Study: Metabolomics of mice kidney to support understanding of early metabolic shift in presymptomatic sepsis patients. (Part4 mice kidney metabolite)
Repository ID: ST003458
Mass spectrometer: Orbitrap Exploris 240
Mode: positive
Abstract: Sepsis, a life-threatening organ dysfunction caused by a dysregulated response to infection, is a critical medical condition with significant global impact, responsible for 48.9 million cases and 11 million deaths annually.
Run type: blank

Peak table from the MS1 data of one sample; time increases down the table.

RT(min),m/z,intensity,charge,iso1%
12.89,278.246,6.8e4,-,-
12.89,265.253,6.2e4,-,-
12.89,253.946,6.0e4,-,-
12.89,522.753,4.9e4,-,-
12.90,471.796,9.3e4,-,-
12.90,502.840,7.0e4,-,-
12.90,551.346,6.6e4,-,-
12.90,97.101,6.3e4,-,-
12.90,187.096,5.4e4,-,-
12.90,106.086,5.3e4,-,-
12.91,304.261,3.7e5,-,-
12.91,804.489,6.5e4,-,-
12.91,365.303,6.0e4,-,-
12.91,132.102,5.9e4,-,-
12.91,85.101,5.3e4,-,-
12.93,452.395,3.4e5,1,31
12.93,408.368,1.6e5,-,-
12.93,672.526,1.1e5,-,-
12.93,230.183,7.4e4,-,-
12.94,391.342,7.7e4,-,-
12.94,103.075,6.8e4,-,-
12.94,144.983,5.9e4,-,-
12.94,187.133,5.5e4,-,-
12.95,213.160,7.2e4,-,-
12.96,129.055,9.5e4,-,-
12.96,431.778,8.6e4,-,-
12.96,113.096,7.2e4,-,-
12.96,215.126,7.1e4,-,-
12.96,467.301,7.0e4,-,-
12.96,328.012,5.1e4,-,-
12.97,565.855,9.0e4,-,-
12.97,518.813,8.6e4,-,-
12.97,470.812,7.9e4,-,-
12.97,197.117,6.8e4,-,-
12.98,380.337,6.2e4,-,-
12.99,362.327,1.6e5,-,-
12.99,331.889,7.5e4,-,-
12.99,88.039,6.5e4,-,-
12.99,127.112,6.2e4,-,-
12.99,193.970,5.2e4,-,-
13.00,86.060,9.0e4,-,-
13.00,683.543,8.3e4,-,-
13.00,296.899,7.2e4,-,-
13.00,315.253,6.2e4,-,-
13.01,374.307,1.0e5,-,-
13.01,350.327,6.8e4,-,-
13.01,257.248,6.7e4,-,-
13.01,315.134,6.6e4,-,-
13.01,213.185,6.3e4,-,-
13.01,142.086,5.6e4,-,-
13.01,148.097,5.2e4,-,-
13.02,239.237,1.2e5,-,-
13.02,183.138,7.5e4,-,-
13.02,150.112,6.8e4,-,-
13.02,73.969,6.2e4,-,-
13.02,573.358,5.2e4,-,-
13.04,807.573,2.5e5,1,47
13.04,270.279,1.3e5,-,-
13.04,135.102,7.0e4,-,-
13.04,684.203,7.0e4,-,-
13.04,631.393,6.4e4,-,-
13.04,445.288,5.6e4,-,-
13.04,200.165,5.5e4,-,-
13.05,584.473,2.1e5,-,-
13.05,448.350,7.7e4,-,-
13.05,439.204,7.0e4,-,-
13.05,244.227,6.3e4,-,-
13.05,144.102,6.3e4,-,-
13.05,402.358,6.2e4,-,-
13.07,246.178,7.5e4,-,-
13.07,415.211,7.0e4,-,-
13.07,361.222,6.9e4,-,-
13.07,183.174,6.9e4,-,-
13.07,601.375,6.2e4,-,-
13.07,267.268,6.2e4,-,-
13.07,422.311,5.2e4,-,-
13.08,564.359,7.4e4,-,-
13.08,551.346,5.8e4,-,-
13.08,218.211,5.8e4,-,-
13.08,158.118,5.6e4,-,-
13.08,319.284,5.2e4,-,-
13.09,70.073,7.7e4,-,-
13.09,565.855,7.6e4,-,-
13.09,716.552,7.3e4,-,-
13.09,199.133,6.5e4,-,-
13.10,540.447,2.7e5,1,25
13.10,272.258,9.1e4,-,-
13.10,181.987,8.7e4,-,-
13.10,131.070,8.4e4,-,-
13.10,538.539,7.0e4,-,-
13.10,172.170,6.4e4,-,-
13.10,88.022,6.0e4,-,-
13.11,429.369,6.9e4,-,-
13.11,446.802,5.7e4,-,-
13.11,691.351,5.2e4,-,-
13.12,477.302,9.1e4,-,-
13.12,215.070,5.7e4,-,-
13.12,207.174,5.5e4,-,-
13.13,672.526,1.4e5,-,-
13.13,237.185,6.8e4,-,-
13.13,313.178,6.2e4,-,-
13.13,670.233,5.9e4,-,-
13.13,154.123,5.5e4,-,-
13.15,245.051,6.9e4,-,-
13.15,193.970,6.7e4,-,-
13.15,337.932,6.5e4,-,-
13.15,804.490,6.1e4,-,-
13.15,193.159,6.0e4,-,-
13.15,768.591,5.9e4,-,-
13.16,496.421,2.6e5,1,29
13.16,369.384,7.2e4,-,-
13.16,365.303,6.6e4,-,-
13.16,73.969,5.5e4,-,-
13.17,291.195,7.7e4,-,-
13.17,187.133,6.7e4,-,-
13.17,309.241,6.1e4,-,-
13.17,700.265,6.0e4,-,-
13.17,380.337,6.0e4,-,-
13.18,628.499,1.6e5,-,-
13.18,220.935,7.1e4,-,-
13.18,287.269,6.4e4,-,-
13.18,469.329,6.2e4,-,-
13.18,133.959,5.4e4,-,-
13.20,415.211,6.7e4,-,-
13.20,230.183,6.1e4,-,-
13.20,104.071,5.9e4,-,-
13.20,288.290,5.6e4,-,-
13.21,629.503,7.9e4,-,-
13.21,184.133,7.1e4,-,-
13.21,453.398,7.1e4,-,-
13.21,359.243,6.6e4,-,-
13.21,155.047,5.8e4,-,-
13.21,148.097,5.8e4,-,-
13.22,289.274,8.9e4,-,-
13.22,287.149,7.5e4,-,-
13.22,241.180,5.8e4,-,-
13.24,528.768,7.2e4,-,-
13.24,144.102,6.2e4,-,-
13.25,144.983,6.4e4,-,-
13.25,573.358,5.8e4,-,-
13.27,532.710,6.1e4,-,-
13.28,609.380,8.6e4,-,-
13.29,225.185,6.4e4,-,-
13.29,142.086,6.2e4,-,-
13.29,397.272,6.2e4,-,-
13.29,229.143,5.4e4,-,-
13.29,114.055,5.4e4,-,-
13.30,584.473,2.7e5,1,30
13.30,385.136,8.6e4,-,-
13.30,183.174,7.3e4,-,-
13.30,207.159,6.1e4,-,-
13.30,200.165,5.4e4,-,-
13.31,187.096,6.5e4,-,-
13.31,67.054,6.4e4,-,-
13.31,135.102,6.3e4,-,-
13.31,656.495,6.2e4,-,-
13.32,540.447,2.6e5,1,40
13.32,253.180,9.5e4,-,-
13.32,297.242,6.5e4,-,-
13.32,184.133,6.3e4,-,-
13.32,202.144,5.4e4,-,-
13.33,543.842,8.9e4,-,-
13.33,573.860,7.3e4,-,-
13.33,431.778,6.5e4,-,-
13.33,287.269,6.3e4,-,-
13.33,601.374,6.1e4,-,-
13.34,471.796,1.0e5,-,-
13.34,253.946,7.3e4,-,-
13.34,326.147,7.2e4,-,-
13.34,511.328,6.9e4,-,-
13.34,245.051,5.5e4,-,-
13.35,496.421,3.0e5,-,-
13.35,792.590,7.8e4,-,-
13.35,103.075,6.4e4,-,-
13.35,97.101,6.2e4,-,-
13.35,237.148,5.0e4,-,-
13.36,111.080,7.5e4,-,-
13.36,467.301,7.3e4,-,-
13.36,369.240,6.6e4,-,-
13.36,361.222,6.3e4,-,-
13.36,156.102,5.4e4,-,-
13.36,211.094,4.9e4,-,-
13.38,197.154,6.8e4,-,-
13.38,552.483,6.7e4,-,-
13.38,672.412,6.0e4,-,-
13.39,570.458,7.4e4,-,-
13.39,369.384,6.9e4,-,-
13.39,197.117,6.2e4,-,-
13.39,104.071,6.1e4,-,-
13.39,804.490,6.1e4,-,-
13.39,181.987,6.1e4,-,-
13.40,497.424,9.4e4,-,-
13.40,614.572,7.9e4,-,-
13.40,213.185,6.6e4,-,-
13.40,215.126,6.0e4,-,-
13.41,612.468,9.8e4,-,-
13.41,185.154,7.4e4,-,-
13.41,760.464,7.2e4,-,-
13.41,237.185,6.1e4,-,-
13.41,350.327,5.3e4,-,-
13.42,470.812,7.3e4,-,-
13.42,220.935,7.2e4,-,-
13.42,246.178,6.5e4,-,-
13.42,88.021,5.0e4,-,-
13.43,452.395,2.3e5,-,-
13.43,434.852,9.4e4,-,-
13.43,129.055,8.7e4,-,-
13.43,296.899,8.4e4,-,-
13.43,288.290,4.9e4,-,-
13.44,313.178,7.4e4,-,-
13.44,172.170,6.7e4,-,-
13.44,237.221,5.6e4,-,-
13.45,127.112,8.4e4,-,-
13.45,249.206,8.0e4,-,-
13.45,337.932,6.2e4,-,-
13.45,135.102,5.6e4,-,-
13.45,684.204,5.6e4,-,-
13.46,177.956,6.6e4,-,-
13.46,144.983,5.5e4,-,-
13.48,243.195,7.6e4,-,-
13.48,135.117,7.3e4,-,-
13.48,210.110,6.5e4,-,-
13.48,532.711,6.2e4,-,-
13.48,336.326,6.2e4,-,-
13.48,279.232,6.1e4,-,-
13.48,102.055,5.7e4,-,-
13.48,153.127,5.6e4,-,-
13.48,114.055,5.0e4,-,-
13.50,303.289,1.4e5,-,-
13.50,246.862,8.3e4,-,-
13.50,477.302,8.3e4,-,-
13.50,197.117,7.3e4,-,-
13.50,347.126,7.2e4,-,-
13.50,716.437,6.2e4,-,-
13.50,760.464,6.0e4,-,-
13.50,656.401,5.1e4,-,-
13.50,73.067,5.0e4,-,-
13.51,568.442,1.1e5,-,-
13.51,309.241,5.3e4,-,-
13.52,554.411,7.4e4,-,-
13.52,469.329,7.1e4,-,-
13.52,282.204,6.8e4,-,-
13.52,447.283,6.6e4,-,-
13.52,157.084,6.4e4,-,-
13.52,792.591,6.3e4,-,-
13.52,225.185,5.4e4,-,-
13.53,427.392,2.2e5,-,-
13.53,448.350,7.3e4,-,-
13.53,508.457,7.0e4,-,-
13.53,89.964,6.4e4,-,-
13.53,571.430,6.3e4,-,-
13.54,269.211,8.0e4,-,-
13.54,88.022,6.3e4,-,-
13.54,502.840,6.1e4,-,-
13.54,684.297,5.8e4,-,-
13.54,156.102,5.2e4,-,-
13.54,328.012,4.9e4,-,-
13.55,285.206,6.7e4,-,-
13.55,521.829,6.3e4,-,-
13.55,181.987,6.1e4,-,-
13.56,365.303,7.5e4,-,-
13.56,85.101,6.4e4,-,-
13.56,311.295,5.9e4,-,-
13.56,555.354,5.5e4,-,-
13.57,524.416,1.3e5,-,-
13.57,272.258,8.2e4,-,-
13.57,385.137,7.4e4,-,-
13.57,614.572,6.9e4,-,-
13.57,278.246,5.5e4,-,-
13.58,113.096,7.9e4,-,-
13.60,331.889,7.9e4,-,-
13.60,136.990,7.4e4,-,-
13.60,431.777,7.1e4,-,-
13.60,237.221,7.0e4,-,-
13.60,309.937,5.0e4,-,-
13.60,177.112,4.8e4,-,-
13.61,98.079,8.1e4,-,-
13.61,394.352,6.8e4,-,-
13.61,193.970,5.9e4,-,-
13.61,343.296,5.8e4,-,-
13.61,119.085,5.7e4,-,-
13.62,359.243,7.0e4,-,-
13.62,517.779,6.5e4,-,-
13.63,197.117,7.2e4,-,-
13.63,251.164,5.0e4,-,-
13.64,702.214,1.4e5,1,69
13.64,423.275,6.5e4,-,-
13.64,187.096,6.4e4,-,-
13.64,288.290,5.8e4,-,-
13.64,158.118,5.7e4,-,-
13.64,244.227,5.7e4,-,-
13.65,300.290,7.3e4,-,-
13.65,631.392,7.1e4,-,-
13.65,246.243,6.7e4,-,-
13.65,503.799,5.7e4,-,-
13.65,587.868,5.3e4,-,-
13.65,348.311,4.9e4,-,-
13.66,565.855,7.3e4,-,-
13.66,193.159,5.6e4,-,-
13.66,761.589,5.3e4,-,-
13.67,125.032,8.4e4,-,-
13.67,446.802,7.1e4,-,-
13.67,143.107,6.7e4,-,-
13.67,385.136,6.5e4,-,-
13.67,287.269,6.3e4,-,-
13.67,309.241,5.0e4,-,-
13.68,557.348,1.1e5,-,-
13.68,480.390,9.9e4,-,-
13.68,440.869,8.4e4,-,-
13.68,163.075,7.4e4,-,-
13.68,331.889,6.1e4,-,-
13.68,816.591,5.7e4,-,-
13.69,521.829,7.7e4,-,-
13.69,350.947,7.1e4,-,-
13.69,225.185,6.1e4,-,-
13.69,215.164,5.5e4,-,-
13.71,672.526,1.1e5,-,-
13.71,70.073,7.8e4,-,-
13.71,469.296,7.3e4,-,-
13.71,270.279,7.1e4,-,-
13.71,184.144,6.8e4,-,-
13.71,394.352,6.2e4,-,-
13.71,532.711,5.7e4,-,-
13.71,267.268,5.1e4,-,-
13.72,144.102,8.2e4,-,-
13.72,237.185,7.1e4,-,-
13.72,135.102,6.8e4,-,-
13.72,67.054,5.8e4,-,-
13.73,684.204,6.6e4,-,-
13.73,233.175,5.8e4,-,-
13.73,422.804,5.3e4,-,-
13.74,255.158,8.6e4,-,-
13.74,343.296,7.4e4,-,-
13.74,88.039,7.0e4,-,-
13.75,340.394,1.1e5,-,-
13.75,143.070,8.8e4,-,-
13.75,131.070,7.5e4,-,-
13.75,196.126,6.7e4,-,-
13.75,315.134,6.0e4,-,-
13.75,609.881,5.9e4,-,-
13.75,135.969,5.8e4,-,-
13.75,337.932,5.4e4,-,-
13.76,366.373,2.6e5,1,30
13.76,193.143,9.8e4,-,-
13.76,327.078,9.1e4,-,-
13.76,579.362,8.1e4,-,-
13.76,495.224,7.4e4,-,-
13.76,73.969,7.4e4,-,-
13.76,213.185,6.1e4,-,-
13.76,326.147,5.7e4,-,-
13.77,628.499,1.8e5,1,42
13.77,379.282,9.4e4,-,-
13.77,761.589,6.3e4,-,-
13.77,237.221,6.3e4,-,-
13.78,587.868,8.8e4,-,-
13.78,415.211,7.6e4,-,-
13.79,369.240,6.8e4,-,-
13.79,285.206,6.5e4,-,-
13.79,269.137,4.9e4,-,-
13.80,113.096,6.7e4,-,-
13.80,184.133,6.5e4,-,-
13.80,533.341,6.2e4,-,-
13.82,281.246,1.5e5,-,-
13.82,369.384,1.0e5,-,-
13.82,388.355,8.6e4,-,-
13.82,185.154,7.1e4,-,-
13.83,787.605,9.2e4,-,-
13.83,804.489,8.5e4,-,-
13.83,568.442,7.1e4,-,-
13.83,85.101,6.5e4,-,-
13.83,455.288,6.4e4,-,-
13.83,423.275,5.8e4,-,-
13.83,155.047,5.0e4,-,-
13.84,584.473,2.0e5,-,-
13.84,472.781,7.2e4,-,-
13.84,464.431,7.1e4,-,-
13.84,528.768,5.5e4,-,-
13.84,158.118,5.3e4,-,-
13.85,87.084,2.2e5,-,-
13.85,273.185,8.8e4,-,-
13.85,684.203,6.0e4,-,-
13.85,142.123,5.5e4,-,-
13.85,211.094,5.2e4,-,-
13.86,521.829,7.4e4,-,-
13.86,502.840,7.3e4,-,-
13.86,287.269,7.2e4,-,-
13.86,551.345,7.2e4,-,-
13.86,207.159,6.8e4,-,-
13.86,168.102,6.0e4,-,-
13.87,183.174,9.0e4,-,-
13.88,193.159,6.4e4,-,-
13.88,135.969,6.1e4,-,-
13.88,103.075,6.1e4,-,-
13.88,267.268,6.0e4,-,-
13.88,556.442,5.2e4,-,-
13.89,540.447,2.4e5,1,37
13.89,285.206,5.8e4,-,-
13.89,215.070,5.3e4,-,-
13.90,810.601,6.8e4,-,-
13.90,103.050,6.4e4,-,-
